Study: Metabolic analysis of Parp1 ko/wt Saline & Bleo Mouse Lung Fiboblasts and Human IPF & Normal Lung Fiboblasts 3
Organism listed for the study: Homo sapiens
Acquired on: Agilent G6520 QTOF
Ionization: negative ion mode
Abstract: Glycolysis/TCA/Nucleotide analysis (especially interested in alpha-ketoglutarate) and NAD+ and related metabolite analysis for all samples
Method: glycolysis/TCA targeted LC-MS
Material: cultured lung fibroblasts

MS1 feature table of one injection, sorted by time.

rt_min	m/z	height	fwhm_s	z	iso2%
11.34	199.168	6.4e2	59	-	-
11.34	269.245	4.9e2	13	-	-
11.36	281.247	1.1e3	12	-	-
11.36	312.906	7.1e2	6	-	-
11.36	176.984	5.6e2	10	-	-
11.36	262.062	4.9e2	25	-	-
11.37	857.978	9.4e2	11	-	-
11.37	129.090	7.7e2	48	-	-
11.37	581.953	7.3e2	19	-	-
11.39	248.041	1.1e3	17	-	-
11.39	209.066	4.7e2	12	-	-
11.41	116.071	4.7e2	13	-	-
11.42	116.971	9.6e2	24	-	-
11.42	982.290	8.3e2	14	-	-
11.42	299.002	7.0e2	12	-	-
11.42	177.041	4.9e2	6	-	-
11.44	209.935	5.9e2	8	-	-
11.47	884.004	5.3e2	15	-	-
11.49	241.216	1.1e3	42	-	-
11.51	269.243	4.7e2	25	-	-
11.51	1005.007	4.6e2	26	-	-
11.51	1046.006	4.5e2	55	-	-
11.52	199.804	4.8e2	25	-	-
11.54	305.021	9.3e2	21	-	-
11.54	177.037	5.6e2	9	-	-
11.54	187.095	5.0e2	7	-	-
11.56	263.050	9.5e2	16	-	-
11.56	223.020	6.1e2	9	-	-
11.56	1007.979	4.7e2	8	-	-
11.56	882.024	4.6e2	52	-	-
11.57	312.907	7.9e2	39	-	-
11.57	262.057	6.7e2	7	-	-
11.57	174.990	6.5e2	24	-	-
11.57	1010.015	4.7e2	12	-	-
11.59	195.810	6.5e2	16	-	-
11.59	728.997	6.3e2	34	-	-
11.61	174.953	6.3e2	12	-	-
11.61	209.935	5.3e2	8	-	-
11.64	345.086	6.4e2	38	-	-
11.64	160.841	4.7e2	12	-	-
11.67	339.031	5.7e2	27	-	-
11.67	161.840	4.7e2	27	-	-
11.69	249.976	7.8e2	7	-	-
11.71	909.053	6.6e2	25	-	-
11.76	208.072	8.4e2	33	-	-
11.76	728.989	6.5e2	12	-	-
11.76	332.917	4.7e2	24	-	-
11.77	116.970	9.9e2	19	-	-
11.77	209.932	5.4e2	19	-	-
11.79	171.137	1.0e3	15	-	-
11.79	263.053	9.5e2	39	-	-
11.80	162.838	4.5e2	33	-	-
11.82	1007.993	5.5e2	27	-	-
11.82	174.993	5.1e2	7	-	-
11.84	984.013	1.1e3	12	-	-
11.84	288.908	6.6e2	26	-	-
11.84	101.024	5.9e2	22	-	-
11.84	968.998	4.5e2	31	-	-
11.85	174.955	5.9e2	6	-	-
11.85	192.958	5.1e2	12	-	-
11.87	241.218	9.7e2	10	-	-
11.87	1063.021	6.0e2	64	-	-
11.87	145.016	5.1e2	14	-	-
11.89	266.999	4.7e2	20	-	-
11.90	882.022	5.1e2	64	-	-
11.92	235.180	7.8e2	51	-	-
11.92	136.932	5.3e2	13	-	-
11.92	160.843	5.0e2	11	-	-
11.92	250.040	4.5e2	8	-	-
11.94	192.069	4.8e2	5	-	-
12.00	208.070	6.7e2	28	-	-
12.00	1080.020	5.4e2	11	-	-
12.00	909.064	4.7e2	15	-	-
12.05	173.956	4.9e2	11	-	-
12.05	249.972	4.6e2	16	-	-
12.07	996.289	7.7e2	7	-	-
12.09	121.030	9.7e2	23	-	-
12.09	195.808	7.1e2	31	-	-
12.09	271.156	5.2e2	8	-	-
12.10	176.044	8.1e2	32	-	-
12.10	856.978	5.8e2	34	-	-
12.10	136.937	5.2e2	10	-	-
12.10	262.059	4.6e2	14	-	-
12.12	279.233	6.0e2	32	-	-
12.12	994.033	4.5e2	25	-	-
12.14	288.906	7.5e2	29	-	-
12.17	1080.007	7.0e2	63	-	-
12.17	693.970	5.3e2	47	-	-
12.17	177.037	5.1e2	26	-	-
12.17	209.934	4.8e2	25	-	-
12.19	129.092	5.4e2	28	-	-
12.19	263.049	4.5e2	8	-	-
12.22	171.137	1.0e3	48	-	-
12.22	248.042	8.8e2	36	-	-
12.22	94.981	6.2e2	9	-	-
12.22	269.244	6.1e2	12	-	-
12.25	241.217	1.0e3	46	-	-
12.25	130.087	8.5e2	96	-	-
12.25	136.891	7.0e2	45	-	-
12.29	150.885	5.9e2	15	-	-
12.29	192.957	5.2e2	28	-	-
12.30	118.968	1.0e3	10	-	-
12.30	288.910	7.1e2	8	-	-
12.30	1007.981	4.7e2	14	-	-
12.34	223.023	9.8e2	25	-	-
12.34	234.924	5.3e2	18	-	-
12.35	1176.232	8.1e2	7	-	-
12.35	1005.972	6.7e2	36	-	-
12.37	299.002	7.9e2	27	-	-
12.37	305.018	7.4e2	8	-	-
12.38	118.971	7.8e2	12	-	-
12.38	1007.997	5.2e2	13	-	-
12.38	909.052	5.0e2	29	-	-
12.38	280.976	4.5e2	12	-	-
12.40	199.169	4.7e2	11	-	-
12.40	199.804	4.5e2	19	-	-
12.42	116.072	5.5e2	38	-	-
12.43	94.924	1.0e3	97	-	-
12.43	254.960	5.8e2	24	-	-
12.43	195.811	5.7e2	57	-	-
12.43	256.851	4.5e2	11	-	-
12.45	115.077	1.0e3	15	-	-
12.45	152.882	8.3e2	43	-	-
12.45	208.071	6.4e2	10	-	-
12.45	233.923	5.7e2	31	-	-
12.47	268.799	6.2e2	17	-	-
12.48	856.981	8.0e2	11	-	-
12.48	200.891	5.7e2	13	-	-
12.50	235.178	7.2e2	20	-	-
12.50	253.215	5.3e2	16	-	-
12.52	173.956	5.6e2	15	-	-
12.52	292.887	5.2e2	14	-	-
12.52	728.996	4.8e2	34	-	-
12.53	194.904	4.8e2	31	-	-
12.55	230.915	5.9e2	35	-	-
12.57	984.009	8.6e2	5	-	-
12.57	199.166	6.2e2	10	-	-
12.60	249.973	5.6e2	7	-	-
12.60	132.918	4.7e2	8	-	-
12.62	258.847	5.7e2	26	-	-
12.63	150.885	8.1e2	50	-	-
12.63	94.979	4.6e2	16	-	-
12.65	896.011	1.0e3	12	-	-
12.65	197.807	7.3e2	20	-	-
12.67	118.969	1.2e3	19	-	-
12.67	136.934	5.7e2	10	-	-
12.67	1007.997	5.1e2	22	-	-
12.72	254.958	6.4e2	38	-	-
12.72	195.808	5.7e2	20	-	-
12.72	274.051	4.7e2	5	-	-
12.73	984.002	8.7e2	11	-	-
12.73	581.958	8.5e2	8	-	-
12.73	246.980	8.0e2	56	-	-
12.77	176.044	8.5e2	42	-	-
12.77	256.850	5.9e2	34	-	-
12.78	269.247	4.8e2	11	-	-
12.80	305.021	1.1e3	34	-	-
12.80	234.925	6.9e2	16	-	-
12.82	691.970	9.4e2	16	-	-
12.82	141.124	7.3e2	94	-	-
12.82	235.181	5.7e2	24	-	-
12.82	192.068	5.4e2	12	-	-
12.82	192.959	5.2e2	10	-	-
12.83	241.214	8.4e2	10	-	-
12.83	299.002	7.7e2	36	-	-
12.85	1063.020	6.6e2	48	-	-
12.85	127.002	5.9e2	15	-	-
12.85	345.011	4.5e2	14	-	-
12.88	248.041	5.9e2	13	-	-
12.88	132.918	4.8e2	28	-	-
12.90	181.007	9.9e2	69	-	-
12.90	130.084	6.9e2	8	-	-
12.90	222.934	6.0e2	20	-	-
12.92	199.169	5.3e2	40	-	-
12.93	248.045	6.9e2	7	-	-
12.95	287.910	5.1e2	18	-	-
12.96	281.248	1.2e3	171	-	-
12.96	130.085	7.5e2	15	-	-
12.96	173.955	5.2e2	10	-	-
12.96	194.904	4.7e2	7	-	-
12.96	258.982	4.7e2	8	-	-
12.98	198.891	7.8e2	39	-	-
13.00	136.892	5.3e2	11	-	-
13.01	1176.241	8.0e2	8	-	-
13.01	268.802	5.3e2	15	-	-
13.03	233.922	6.4e2	29	-	-
13.03	234.923	6.4e2	33	-	-
13.03	208.071	5.9e2	17	-	-
13.03	254.963	5.7e2	13	-	-
13.05	984.000	9.8e2	19	-	-
13.05	380.996	4.7e2	33	-	-
13.06	325.015	6.7e2	21	-	-
13.06	248.039	6.0e2	6	-	-
13.06	882.025	5.7e2	14	-	-
13.11	200.888	5.8e2	34	-	-
13.11	1080.009	5.6e2	56	-	-
13.13	271.083	4.5e2	13	-	-
13.15	171.139	9.5e2	14	-	-
13.15	174.954	5.3e2	6	-	-
13.15	258.920	5.1e2	20	-	-
